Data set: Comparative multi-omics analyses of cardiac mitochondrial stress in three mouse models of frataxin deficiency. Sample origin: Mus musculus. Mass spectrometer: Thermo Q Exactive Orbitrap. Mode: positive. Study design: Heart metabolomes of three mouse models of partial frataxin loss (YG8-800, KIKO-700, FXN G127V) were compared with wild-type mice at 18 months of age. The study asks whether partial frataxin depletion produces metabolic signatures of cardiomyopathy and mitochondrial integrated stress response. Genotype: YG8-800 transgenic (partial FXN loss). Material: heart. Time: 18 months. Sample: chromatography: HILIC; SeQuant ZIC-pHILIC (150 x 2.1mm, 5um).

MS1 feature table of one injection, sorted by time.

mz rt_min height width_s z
372.176 11.79 3.6e4 7 -
154.086 11.79 3.0e4 114 -
318.202 11.81 1.9e5 10 1
527.158 11.81 1.9e5 14 1
219.097 11.81 1.9e5 10 -
250.050 11.81 1.7e5 32 -
156.963 11.81 1.4e5 7 -
262.139 11.81 1.1e5 15 -
322.070 11.81 9.2e4 15 -
255.058 11.81 7.1e4 9 -
328.075 11.81 5.9e4 9 -
233.076 11.81 5.0e4 9 -
268.956 11.81 4.2e4 5 -
113.090 11.81 3.2e4 14 -
297.034 11.83 4.6e5 10 -
408.089 11.83 4.6e5 7 1
247.128 11.83 1.8e5 10 -
249.108 11.83 1.2e5 10 -
275.134 11.83 1.1e5 11 -
637.135 11.83 8.8e4 26 -
190.071 11.83 7.1e4 16 -
431.008 11.83 5.7e4 7 -
298.100 11.83 4.3e4 5 -
288.082 11.83 4.2e4 12 -
388.190 11.83 4.1e4 12 -
218.124 11.83 4.1e4 9 -
644.097 11.83 4.0e4 7 -
290.084 11.83 3.2e4 9 -
132.082 11.85 2.0e5 8 -
268.103 11.85 1.1e5 31 -
422.105 11.85 5.0e4 7 -
332.156 11.85 4.5e4 9 -
358.163 11.85 4.0e4 6 -
87.055 11.85 3.1e4 38 -
190.118 11.87 2.9e5 10 -
256.092 11.87 2.3e5 10 -
151.086 11.87 2.2e5 19 -
522.202 11.87 1.2e5 21 -
113.000 11.87 8.6e4 11 -
271.045 11.87 5.9e4 10 -
571.079 11.87 5.4e4 5 -
305.145 11.87 4.6e4 7 -
508.122 11.87 4.4e4 7 -
205.082 11.89 3.2e5 10 1
177.102 11.89 2.9e5 40 1
276.155 11.89 2.2e5 9 -
144.102 11.89 2.1e5 10 -
542.067 11.89 1.1e5 24 -
319.016 11.89 7.8e4 11 -
212.053 11.89 7.6e4 9 -
199.043 11.89 7.4e4 10 -
261.121 11.89 6.6e4 10 -
203.052 11.89 6.3e4 5 -
232.036 11.89 5.7e4 22 -
173.092 11.89 4.8e4 14 -
319.160 11.89 4.7e4 11 -
269.025 11.89 4.5e4 9 -
289.161 11.89 4.0e4 6 -
405.199 11.89 3.7e4 10 -
154.026 11.89 3.5e4 10 -
523.108 11.89 3.4e4 6 -
191.081 11.89 3.3e4 35 -
260.196 11.91 2.4e5 14 1
205.118 11.91 1.1e5 9 -
105.074 11.91 6.8e4 53 -
181.028 11.91 6.5e4 60 -
187.107 11.91 6.0e4 45 -
92.070 11.91 5.1e4 27 -
136.067 11.91 5.1e4 42 -
106.086 11.91 4.4e4 56 -
315.158 11.91 4.2e4 42 -
393.297 11.91 3.6e4 10 -
175.086 11.91 3.5e4 9 -
247.140 11.94 2.8e5 9 -
280.102 11.94 7.8e4 14 -
170.081 11.94 4.4e4 8 -
192.113 11.94 4.2e4 36 -
157.170 11.94 3.3e4 43 -
132.083 11.94 3.2e4 11 -
556.158 11.94 3.2e4 12 -
315.129 11.94 3.2e4 8 -
290.145 11.96 2.3e5 9 -
470.143 11.96 2.1e5 15 1
335.134 11.96 1.5e5 14 -
216.984 11.96 1.4e5 10 -
304.161 11.96 1.0e5 10 -
416.071 11.96 9.3e4 9 -
469.048 11.96 6.1e4 6 -
332.094 11.96 5.1e4 9 -
185.990 11.96 4.6e4 6 -
345.249 11.96 4.0e4 12 -
447.065 11.96 3.8e4 5 -
438.053 11.96 3.7e4 5 -
272.980 11.96 3.6e4 17 -
282.100 11.96 3.1e4 6 -
284.085 11.98 5.9e4 12 -
190.097 12.00 2.0e5 42 -
326.101 12.00 1.1e5 11 -
358.003 12.00 5.4e4 9 -
220.003 12.00 4.0e4 16 -
489.089 12.00 4.0e4 6 -
164.008 12.02 2.5e5 14 -
205.035 12.02 1.2e5 12 -
424.064 12.02 9.7e4 7 -
305.027 12.02 9.3e4 9 -
274.092 12.02 6.6e4 9 -
131.081 12.02 5.2e4 221 -
164.082 12.02 3.7e4 76 -
374.006 12.02 3.5e4 10 -
193.097 12.02 3.2e4 41 -
595.202 12.02 2.9e4 5 -
252.072 12.04 3.6e5 9 -
336.021 12.04 3.2e5 12 -
186.087 12.04 2.5e5 76 -
173.071 12.04 9.0e4 52 -
477.040 12.04 8.9e4 9 -
627.072 12.04 5.5e4 7 -
530.017 12.04 5.2e4 12 -
165.066 12.04 4.2e4 35 -
160.097 12.04 4.0e4 324 -
319.124 12.04 4.0e4 9 -
231.134 12.04 3.7e4 35 -
282.034 12.04 3.1e4 10 -
144.982 12.06 3.4e5 55 -
260.052 12.06 2.5e5 10 -
508.035 12.06 1.9e5 11 -
455.058 12.06 1.9e5 9 -
353.113 12.06 1.7e5 14 -
146.980 12.06 1.7e5 37 -
302.063 12.06 1.0e5 14 -
227.060 12.06 7.6e4 58 -
277.139 12.06 6.7e4 14 -
284.053 12.06 6.4e4 14 -
322.025 12.06 5.6e4 10 -
649.054 12.06 5.1e4 9 -
143.023 12.06 4.6e4 10 -
680.049 12.06 4.1e4 9 -
274.068 12.06 4.1e4 7 -
684.202 12.06 3.6e4 170 -
210.977 12.06 3.6e4 11 -
152.082 12.06 3.6e4 45 -
224.083 12.06 3.1e4 257 -
214.047 12.08 4.2e5 10 -
486.053 12.08 2.2e5 10 -
250.998 12.08 1.3e5 11 -
475.160 12.08 1.2e5 12 -
342.139 12.08 1.1e5 17 -
509.998 12.08 8.8e4 9 -
308.076 12.08 8.4e4 10 -
539.031 12.08 8.3e4 9 -
247.047 12.08 6.9e4 26 -
223.074 12.08 6.7e4 9 -
561.012 12.08 6.7e4 11 -
380.112 12.08 6.6e4 9 -
353.020 12.08 6.0e4 10 -
372.045 12.08 5.6e4 9 -
658.066 12.08 4.4e4 6 -
181.037 12.08 4.4e4 6 -
420.056 12.08 4.3e4 14 -
394.027 12.08 3.9e4 9 -
421.076 12.08 3.8e4 11 -
248.052 12.08 3.4e4 10 -
234.108 12.08 3.4e4 46 -
375.002 12.08 3.2e4 6 -
361.065 12.08 3.0e4 22 -
367.016 12.10 3.4e5 10 -
191.066 12.10 2.2e5 12 -
470.047 12.10 1.8e5 14 -
517.048 12.10 1.3e5 7 -
116.011 12.10 9.5e4 9 -
253.008 12.10 9.2e4 11 -
276.084 12.10 8.9e4 10 -
235.092 12.10 8.6e4 14 -
231.026 12.10 8.6e4 12 -
306.058 12.10 8.0e4 14 -
257.000 12.10 7.4e4 11 -
212.105 12.10 6.9e4 12 -
406.090 12.10 6.3e4 16 -
390.961 12.10 6.3e4 7 -
155.010 12.10 6.0e4 9 -
176.066 12.10 5.9e4 12 -
527.075 12.10 5.3e4 16 -
327.044 12.10 5.2e4 5 -
156.065 12.10 5.1e4 15 -
368.979 12.10 4.8e4 5 -
473.144 12.10 4.8e4 12 -
142.031 12.10 4.2e4 12 -
356.086 12.10 3.8e4 9 -
212.081 12.10 3.8e4 19 -
176.961 12.10 3.5e4 10 -
298.035 12.12 1.4e5 5 -
320.073 12.12 1.1e5 5 -
388.998 12.12 8.5e4 16 -
174.076 12.12 6.2e4 14 -
163.116 12.12 5.6e4 7 -
425.021 12.12 4.9e4 10 -
267.023 12.12 3.7e4 7 -
591.145 12.12 3.3e4 9 -
450.127 12.14 3.1e5 11 1
701.097 12.14 1.7e5 10 1
